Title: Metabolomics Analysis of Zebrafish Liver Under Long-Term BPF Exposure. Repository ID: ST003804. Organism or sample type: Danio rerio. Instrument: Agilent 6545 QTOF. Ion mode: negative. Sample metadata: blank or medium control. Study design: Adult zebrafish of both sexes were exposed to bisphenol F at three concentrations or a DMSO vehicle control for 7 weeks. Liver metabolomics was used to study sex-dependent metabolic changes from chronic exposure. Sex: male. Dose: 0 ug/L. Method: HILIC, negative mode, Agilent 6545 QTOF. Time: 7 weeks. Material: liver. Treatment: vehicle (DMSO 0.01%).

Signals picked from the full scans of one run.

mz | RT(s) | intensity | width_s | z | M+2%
228.0 | 77 | 7.9e2 | 4 | - | -
277.1 | 77 | 7.5e2 | 5 | - | -
507.3 | 77 | 5.4e2 | 4 | - | -
84.0 | 78 | 2.3e3 | 17 | - | -
123.9 | 79 | 9.5e2 | 27 | - | -
416.0 | 79 | 6.7e2 | 6 | - | -
89.0 | 79 | 5.6e2 | 13 | - | -
140.1 | 79 | 4.5e2 | 11 | - | -
173.0 | 80 | 1.2e3 | 9 | - | -
169.1 | 80 | 4.5e2 | 6 | - | -
215.1 | 80 | 4.2e2 | 8 | - | -
705.3 | 82 | 8.4e3 | 12 | 1 | 14
339.2 | 84 | 4.9e2 | 17 | - | -
125.9 | 85 | 7.7e2 | 25 | - | -
560.9 | 86 | 9.9e2 | 21 | - | -
105.9 | 86 | 7.0e2 | 30 | - | -
426.8 | 93 | 6.7e2 | 24 | - | -
428.8 | 95 | 5.9e2 | 20 | - | -
157.1 | 95 | 4.7e2 | 29 | - | -
83.0 | 95 | 4.4e2 | 24 | - | -
416.0 | 96 | 4.5e2 | 10 | - | -
337.9 | 97 | 7.0e3 | 31 | - | -
194.9 | 97 | 4.4e2 | 9 | - | -
293.2 | 98 | 5.7e2 | 23 | - | -
339.9 | 99 | 2.4e3 | 33 | - | -
311.2 | 99 | 1.1e3 | 32 | - | -
136.0 | 99 | 7.8e2 | 10 | - | -
256.1 | 99 | 4.6e2 | 18 | - | -
325.2 | 100 | 9.8e2 | 29 | - | -
258.9 | 100 | 6.9e2 | 9 | - | -
101.0 | 100 | 5.5e2 | 14 | - | -
820.6 | 100 | 5.0e2 | 12 | - | -
166.1 | 101 | 6.0e3 | 13 | 1 | 5
250.0 | 101 | 1.1e3 | 18 | - | -
199.0 | 101 | 5.1e2 | 13 | - | -
762.5 | 101 | 4.9e2 | 14 | - | -
818.6 | 101 | 4.6e2 | 11 | - | -
261.0 | 102 | 3.1e3 | 7 | 1 | -
205.9 | 102 | 1.0e3 | 12 | - | -
297.2 | 102 | 5.9e2 | 27 | - | -
